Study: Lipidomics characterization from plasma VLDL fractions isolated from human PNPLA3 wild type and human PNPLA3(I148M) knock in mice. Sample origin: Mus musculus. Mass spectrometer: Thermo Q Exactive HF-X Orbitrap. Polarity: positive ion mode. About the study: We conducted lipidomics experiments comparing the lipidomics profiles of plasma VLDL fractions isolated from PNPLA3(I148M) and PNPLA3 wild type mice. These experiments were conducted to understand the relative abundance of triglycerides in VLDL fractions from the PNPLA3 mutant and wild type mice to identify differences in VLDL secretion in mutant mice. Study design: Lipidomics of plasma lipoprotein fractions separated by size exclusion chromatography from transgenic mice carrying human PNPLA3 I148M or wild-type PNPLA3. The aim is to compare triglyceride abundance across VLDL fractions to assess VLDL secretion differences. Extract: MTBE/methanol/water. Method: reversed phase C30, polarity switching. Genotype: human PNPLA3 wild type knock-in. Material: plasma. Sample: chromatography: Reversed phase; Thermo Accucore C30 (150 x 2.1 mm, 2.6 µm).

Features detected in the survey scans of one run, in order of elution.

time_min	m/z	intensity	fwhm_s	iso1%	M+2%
7.04	470.3508	1.1e5	6	-	-
7.05	409.3711	1.6e5	105	-	-
7.07	747.5659	1.8e5	73	-	-
7.08	876.7595	1.1e5	31	-	-
7.10	429.3185	1.2e5	50	-	-
7.11	249.1705	1.1e5	69	-	-
7.14	283.2243	2.2e5	404	-	-
7.14	436.3996	1.2e5	11	-	-
7.14	726.6924	1.2e5	25	-	-
7.16	408.3321	1.4e5	110	-	-
7.16	804.6046	1.2e5	114	61	-
7.16	761.6731	1.2e5	9	-	-
7.16	785.6880	1.1e5	10	-	-
7.17	256.2270	1.2e5	140	-	-
7.17	421.3519	1.2e5	89	-	-
7.20	475.3935	1.2e5	47	-	-
7.22	740.5777	2.2e5	74	-	-
7.23	392.3733	1.6e5	9	-	-
7.25	227.1866	1.2e5	37	-	-
7.25	266.1474	1.1e5	108	-	-
7.26	665.5971	3.2e5	42	58	-
7.26	327.3003	1.3e5	19	-	-
7.28	722.5888	4.2e5	43	-	-
7.28	760.6654	3.0e5	50	-	-
7.28	720.6527	1.5e5	45	-	-
7.29	673.5292	2.0e5	81	-	-
7.29	266.1727	1.8e5	137	-	-
7.29	740.7006	1.2e5	80	-	-
7.30	683.6090	4.1e5	46	60	-
7.30	290.2837	1.6e5	6	-	-
7.30	407.3338	1.5e5	119	-	-
7.32	725.6875	3.1e5	43	-	-
7.32	761.6903	2.3e5	31	45	-
7.32	726.6112	2.2e5	43	-	-
7.32	716.6304	1.9e5	75	-	-
7.32	786.6860	1.7e5	30	-	-
7.32	356.9092	1.3e5	31	-	-
7.33	791.6895	2.1e5	43	-	-
7.33	875.7562	1.6e5	37	-	-
7.35	769.7141	2.1e5	33	48	-
7.35	684.6602	1.4e5	91	-	-
7.37	353.3025	1.6e5	5	-	-
7.38	680.6383	1.7e5	41	-	-
7.38	476.3065	1.2e5	25	-	-
7.40	386.3415	2.6e5	8	-	-
7.41	702.2138	4.1e5	8	61	52
7.42	726.6918	1.2e5	8	-	-
7.47	283.1876	1.2e5	13	-	-
7.56	488.3945	1.3e5	6	-	-
7.56	748.6839	1.2e5	27	-	-
7.57	762.6937	1.2e5	10	-	-
7.60	726.6918	1.2e5	18	-	-
7.63	739.5737	4.5e5	85	-	-
7.63	786.6859	1.5e5	33	-	-
7.63	307.0313	1.4e5	45	-	-
7.66	364.3572	2.8e5	7	-	-
7.70	679.6354	3.8e5	89	-	-
7.70	270.2426	2.0e5	111	-	-
7.72	492.4029	1.8e5	17	-	-
7.78	470.4205	2.4e5	21	-	-
7.78	255.1449	1.2e5	150	-	-
7.85	419.3153	1.9e5	79	-	-
7.91	437.3607	2.2e5	72	-	-
7.94	209.1648	1.2e5	61	-	-
7.97	364.3567	1.7e5	11	-	-
8.04	222.1347	1.1e5	9	-	-
8.06	307.0314	1.2e5	35	-	-
8.09	215.1754	1.1e5	136	-	-
8.19	256.1541	1.1e5	115	-	-
8.23	441.2976	2.2e5	66	-	-
8.23	318.3002	1.2e5	198	-	-
8.29	758.2221	1.1e5	42	-	-
8.31	309.1673	1.2e5	57	-	-
8.32	356.9092	1.2e5	31	-	-
8.32	229.1046	1.1e5	16	-	-
8.35	423.3449	2.3e5	127	-	-
8.35	338.2174	1.2e5	48	-	-
8.40	759.6732	1.8e5	12	-	-
8.41	223.0699	4.0e5	9	-	-
8.41	751.6330	4.0e5	22	60	-
8.41	310.2351	1.7e5	96	-	-
8.41	726.6910	1.2e5	8	-	-
8.41	319.0336	1.2e5	19	-	-
8.43	225.0654	1.8e5	8	-	-
8.43	211.0968	1.4e5	9	-	-
8.43	786.6856	1.2e5	26	-	-
8.44	277.0692	1.5e5	41	-	-
8.50	709.6820	1.8e5	39	-	-
8.50	226.0991	1.3e5	37	-	-
8.51	361.3270	1.3e5	97	-	-
8.57	492.4028	1.2e5	19	-	-
8.60	776.2327	3.7e5	7	63	57
8.62	360.3234	5.1e5	97	-	-
8.66	404.3313	1.2e5	169	-	-
8.85	656.5096	1.3e5	13	-	-
8.85	661.4651	1.2e5	12	-	-
9.19	307.0313	1.2e5	197	-	-
9.34	323.1825	1.3e5	281	-	-
9.47	516.4262	2.0e5	9	-	-
9.47	521.3821	1.2e5	6	-	-
9.56	512.5040	1.8e5	61	-	-
9.66	340.3575	1.4e5	6	-	-
9.69	786.6320	2.8e5	9	54	-
9.72	447.3450	1.7e5	75	-	-
9.86	850.2513	1.9e5	8	-	-
9.87	851.2524	1.8e5	7	61	-
9.93	231.1349	1.4e5	184	-	-
9.93	295.2490	1.1e5	31	-	-
10.00	297.1670	1.3e5	363	-	-
10.00	546.4884	1.2e5	65	-	-
10.02	405.1254	1.2e5	106	-	-
10.15	786.6318	3.4e5	9	38	-
10.16	322.2525	1.9e5	28	-	-
10.24	309.1672	1.2e5	96	-	-
10.27	745.6571	4.9e5	52	-	-
10.27	262.2376	1.1e5	172	-	-
10.33	639.5822	1.9e5	29	60	-
10.33	746.6619	1.7e5	46	-	-
10.34	674.6198	3.8e5	40	47	-
10.37	716.6380	1.3e5	28	-	-
10.39	257.1606	1.5e5	157	-	-
10.42	638.6279	2.9e5	33	-	-
10.53	806.5539	1.4e5	42	-	-
10.53	800.5919	1.3e5	6	-	-
10.59	332.3309	1.3e5	11	-	-
10.59	228.1456	1.2e5	236	-	-
10.61	531.4078	2.3e5	10	40	-
10.61	804.5550	1.5e5	11	-	-
10.61	553.3900	1.5e5	11	-	-
10.62	701.5605	2.5e5	10	30	-
10.67	268.1396	1.7e5	367	-	-
10.77	663.6400	1.5e5	41	-	-
10.78	705.5907	3.3e5	38	61	-
10.80	684.6122	3.2e5	44	-	-
10.80	269.1606	1.5e5	355	-	-
10.86	874.5572	1.8e5	7	42	-
10.93	293.2086	1.2e5	74	-	-
10.95	309.2032	1.4e5	188	-	-
10.95	295.2127	1.2e5	140	-	-
10.96	830.5689	1.9e5	15	-	-
10.98	800.5916	1.3e5	7	-	-
11.00	780.5540	1.9e5	11	51	-
11.02	831.5712	1.1e5	7	-	-
11.05	327.2014	1.1e5	40	-	-
11.06	220.9345	1.1e5	34	-	-
11.09	925.2718	1.4e5	4	67	-
11.12	924.2708	1.5e5	5	-	-
11.14	224.1499	1.5e5	358	-	-
11.21	353.1545	1.5e5	76	-	-
11.23	494.4762	3.3e5	233	-	-
11.23	746.6762	1.4e5	81	-	-
11.23	255.0749	1.2e5	190	-	-
11.26	295.2490	1.2e5	71	-	-
11.27	288.9218	2.5e5	182	-	-
11.31	283.1875	1.3e5	204	-	-
11.31	241.0696	1.2e5	187	-	-
11.34	544.4577	1.6e5	8	-	-
11.34	671.6087	1.3e5	26	-	-
11.36	806.5699	4.8e5	10	55	-
11.36	231.1350	1.4e5	80	-	-
11.40	610.5771	2.0e5	7	-	-
11.40	333.2396	1.3e5	32	-	-
11.42	293.1722	1.2e5	318	-	-
11.42	808.5727	1.2e5	11	-	-
11.43	231.1201	1.5e5	140	-	-
11.43	717.6139	1.3e5	232	-	-
11.43	281.1598	1.1e5	14	-	-
11.48	540.5357	1.7e5	34	-	-
11.49	266.1474	1.2e5	274	-	-
11.52	780.5543	3.0e5	10	60	-
11.52	245.1719	1.9e5	78	-	-
11.54	258.1560	1.3e5	334	-	-
11.55	381.3402	1.2e5	107	-	-
11.59	248.1240	1.4e5	340	-	-
11.59	327.2017	1.2e5	10	-	-
11.59	673.5294	1.2e5	39	-	-
11.62	295.2242	1.2e5	188	-	-
11.64	309.1304	1.2e5	349	-	-
11.64	405.1253	1.2e5	103	-	-
11.65	760.6657	1.7e5	77	-	-
11.68	309.1672	1.2e5	111	-	-
11.70	339.3732	1.1e5	14	-	-
11.70	674.6203	1.1e5	19	-	-
11.73	346.3466	1.3e5	9	-	-
11.73	268.1020	1.2e5	52	-	-
11.76	216.1456	1.3e5	260	-	-
11.77	255.1061	4.6e5	217	-	-
11.77	508.5818	1.2e5	9	-	-
11.79	350.2979	1.9e5	114	-	-
11.79	457.2771	1.7e5	224	-	-
11.79	251.1253	1.3e5	287	-	-
11.81	679.6346	1.2e5	80	-	-
11.83	227.1005	1.2e5	87	-	-
11.84	295.2491	1.1e5	30	-	-
11.87	268.1761	1.9e5	234	-	-
11.89	249.1462	1.1e5	18	-	-
11.89	254.1690	1.1e5	9	-	-
11.93	744.5540	1.7e5	11	-	-
11.96	252.1446	1.7e5	288	-	-
11.96	265.1774	1.1e5	25	-	-
11.98	756.5541	4.9e5	10	45	-
11.98	243.1088	1.8e5	255	-	-
11.98	307.2488	1.3e5	167	-	-
11.99	308.2430	1.4e5	202	-	-
11.99	385.2924	1.2e5	26	-	-
11.99	339.3732	1.2e5	14	-	-
12.01	248.1352	1.5e5	346	-	-
12.02	210.1602	1.6e5	311	-	-
12.02	241.1293	1.4e5	254	-	-
12.02	283.2128	1.3e5	283	-	-
12.02	239.0800	1.3e5	138	-	-
12.02	222.1347	1.3e5	199	-	-
12.04	847.6037	2.0e5	6	-	-
12.04	787.7091	1.6e5	19	-	-
12.04	496.3846	1.2e5	63	-	-
12.04	475.4623	1.2e5	25	-	-
12.05	744.7011	3.0e5	12	-	-
12.05	226.9514	2.2e5	151	-	-
12.05	685.5551	1.9e5	16	-	-
12.06	224.9202	1.3e5	9	-	-
12.08	210.1794	1.9e5	118	-	-
12.08	201.1597	1.6e5	155	-	-
12.08	208.1332	1.2e5	8	-	-
12.09	508.5818	3.6e5	8	38	-
12.09	421.3517	1.6e5	117	-	-
12.11	393.3391	2.7e5	5	-	-
12.11	251.1252	1.3e5	5	-	-
12.12	356.9092	1.4e5	221	-	-
12.14	647.6465	1.7e5	10	-	-
12.14	213.0982	1.6e5	163	-	-
12.15	249.1706	1.4e5	258	-	-
12.15	295.2127	1.3e5	24	-	-
12.15	302.2335	1.3e5	293	-	-
12.17	758.6774	2.4e5	22	-	-
12.17	240.1451	1.8e5	202	-	-
12.17	231.1591	1.5e5	206	-	-
12.17	209.1648	1.5e5	225	-	-
12.17	249.1460	1.2e5	7	-	-
12.18	547.3991	2.3e5	6	-	-
12.18	255.1449	1.5e5	215	-	-
12.18	561.5718	1.3e5	8	-	-
12.18	211.1692	1.2e5	8	-	-
12.20	705.5890	4.7e5	28	52	-
12.20	732.6890	1.9e5	21	-	-
12.20	313.9960	1.2e5	12	-	-
12.21	815.7158	2.5e5	18	-	-
12.21	800.7258	2.1e5	27	-	-
12.21	799.7229	2.0e5	24	-	-
12.21	724.7051	1.7e5	11	-	-
12.21	364.3052	1.4e5	12	-	-
12.21	291.2534	1.3e5	230	-	-
12.23	709.6919	4.2e5	23	48	-
12.23	201.6380	1.8e5	9	-	-
12.23	564.5355	1.5e5	10	-	-
12.24	746.6975	3.1e5	19	-	-
12.24	700.6361	2.8e5	24	-	-
12.24	201.6435	1.7e5	10	-	-
12.24	267.1928	1.2e5	16	-	-
12.25	755.5561	5.0e5	9	-	-
12.25	753.7192	4.4e5	24	62	-
12.25	477.4781	3.5e5	274	46	-
12.25	275.1233	3.0e5	20	-	-
12.25	512.3010	1.8e5	34	-	-
12.25	260.1352	1.5e5	139	-	-
12.25	283.1874	1.2e5	17	-	-
12.27	395.3506	4.4e5	15	-	-
12.27	360.3233	4.2e5	7	-	-
12.27	393.4217	3.3e5	7	-	-
12.27	268.1020	2.3e5	12	-	-
12.27	369.2976	2.0e5	132	-	-
12.27	309.2277	1.7e5	75	-	-
12.27	281.1720	1.5e5	12	-	-
12.27	313.1166	1.5e5	19	-	-
12.27	297.2033	1.4e5	180	-	-
12.27	255.2178	1.4e5	268	-	-
12.29	681.5791	5.1e5	11	44	-
12.29	237.0958	4.5e5	11	-	-
12.29	549.5364	4.4e5	325	-	-
12.29	757.6201	3.7e5	4	68	-
12.29	556.5301	3.5e5	12	-	-
12.29	409.3127	3.5e5	10	-	-
12.29	255.0852	3.4e5	12	-	-
12.29	331.1123	3.0e5	39	-	-
12.29	263.1248	2.8e5	215	-	-
12.29	423.3451	2.7e5	18	-	-
12.29	295.1876	2.4e5	186	-	-
12.29	751.6327	1.8e5	21	-	-
12.29	266.1474	1.8e5	31	-	-
12.29	508.4914	1.8e5	28	-	-
12.29	294.9387	1.4e5	104	-	-
12.29	313.1617	1.1e5	129	-	-
12.30	388.8003	3.9e5	5	-	-
12.30	282.1172	2.9e5	8	-	-
12.30	665.6015	2.1e5	21	-	-
12.30	345.1881	2.0e5	35	-	-
12.30	723.7078	1.9e5	22	-	-
12.30	257.1721	1.8e5	303	-	-
12.30	257.1358	1.8e5	284	-	-
12.30	337.2344	1.6e5	83	-	-
12.30	254.1608	1.5e5	282	-	-
12.30	211.0923	1.4e5	15	-	-
12.31	283.0801	4.7e5	11	-	-
12.31	406.3291	3.6e5	16	-	-
12.31	281.1219	3.3e5	11	-	-
12.31	550.5390	2.6e5	26	-	-
12.31	215.0791	2.6e5	383	-	-
12.31	506.5131	2.5e5	14	-	-
12.31	517.2564	2.4e5	20	-	-
12.31	365.1923	2.1e5	15	-	-
12.31	276.1066	2.1e5	68	-	-
12.31	241.0694	1.9e5	14	-	-
12.31	244.1655	1.9e5	112	-	-
12.31	323.1451	1.9e5	16	-	-
12.31	309.2032	1.9e5	9	-	-
12.31	244.1404	1.8e5	154	-	-
12.31	266.1965	1.7e5	72	-	-
12.31	311.1440	1.7e5	11	-	-
12.31	605.5983	1.7e5	12	-	-
12.31	225.1645	1.7e5	9	-	-
12.31	835.5933	1.6e5	4	-	-
12.31	291.1563	1.5e5	4	-	-
12.31	822.5987	1.4e5	8	-	-
12.31	782.5689	1.3e5	6	-	-
12.31	245.1356	1.2e5	6	-	-
12.33	269.0644	5.0e5	11	-	-
12.33	254.0939	4.5e5	12	-	-
12.33	251.1114	4.0e5	16	-	-
12.33	353.1543	4.0e5	10	-	-
12.33	339.1385	3.8e5	11	-	-
12.33	798.7197	3.6e5	27	-	-
12.33	279.1062	3.5e5	9	-	-
12.33	546.4882	3.1e5	11	-	-
12.33	265.0905	2.9e5	11	-	-
12.33	381.1492	2.9e5	7	-	-
12.33	720.6372	2.8e5	6	-	-
12.33	277.2384	2.6e5	255	-	-
12.33	375.3891	2.6e5	6	-	-
12.33	344.1760	2.5e5	64	-	-
12.33	663.6400	2.3e5	21	-	-
12.33	272.1547	2.2e5	62	-	-
12.33	717.6140	2.1e5	27	-	-
12.33	341.1931	2.0e5	371	-	-
12.33	756.6806	1.9e5	26	-	-
12.33	226.1297	1.8e5	74	-	-
12.33	438.2274	1.7e5	6	-	-
12.33	503.4934	1.7e5	22	-	-
12.33	224.9191	1.7e5	8	-	-
12.33	240.1081	1.7e5	7	-	-
12.33	840.7957	1.6e5	9	-	-
12.33	323.1826	1.5e5	52	-	-
12.33	496.3846	1.4e5	5	-	-
12.33	331.2087	1.4e5	25	-	-
12.33	328.2843	1.3e5	6	-	-
12.34	223.0698	2.5e5	19	-	-
12.34	266.1726	2.4e5	20	-	-
12.34	533.5406	2.3e5	57	-	-
12.34	365.1544	2.2e5	4	-	-
12.34	736.6343	2.1e5	7	-	-
12.34	406.2927	1.8e5	10	-	-
12.34	389.3017	1.7e5	8	-	-
12.34	307.1880	1.6e5	8	-	-
12.34	708.6463	1.4e5	10	-	-
12.36	750.7227	2.3e5	16	-	-
12.36	546.2851	2.0e5	10	-	-
12.36	294.2276	1.6e5	89	-	-
12.36	203.1503	1.5e5	137	-	-
12.36	311.2556	1.3e5	122	-	-
12.36	421.3517	1.2e5	8	-	-
12.37	775.6944	5.1e5	29	-	-
12.37	346.3328	3.4e5	5	-	-
12.37	741.5543	2.4e5	6	-	-
12.37	749.7243	2.2e5	23	-	-
12.37	567.4919	2.1e5	54	-	-
12.37	212.1586	1.9e5	74	-	-
12.37	337.1603	1.7e5	8	-	-
12.37	839.7923	1.6e5	24	-	-
12.37	785.6868	1.5e5	8	-	-
12.37	287.1464	1.5e5	113	-	-
12.37	475.4624	1.3e5	36	-	-
12.39	725.6879	2.8e5	12	60	-
12.39	761.6863	2.7e5	11	-	-
12.39	227.1869	2.0e5	236	-	-
12.39	595.5235	2.0e5	17	-	-
12.39	443.1828	2.0e5	53	-	-
12.39	780.5096	1.7e5	3	-	-
12.39	392.2876	1.5e5	29	-	-
12.39	338.2173	1.5e5	27	-	-
12.39	212.1757	1.3e5	7	-	-
12.39	725.7227	1.3e5	4	-	-
12.40	814.7148	3.2e5	21	-	-
12.40	786.5254	2.9e5	7	-	-
12.40	755.6775	2.9e5	30	-	-
12.40	290.2336	1.8e5	46	-	-
12.40	763.5368	1.7e5	4	-	-
12.40	283.2128	1.6e5	29	-	-
12.40	390.2977	1.6e5	6	-	-
12.40	747.5661	1.3e5	16	-	-
12.40	291.2535	1.3e5	25	-	-
12.42	786.6838	2.6e5	12	-	-
12.42	726.6114	2.4e5	15	-	-
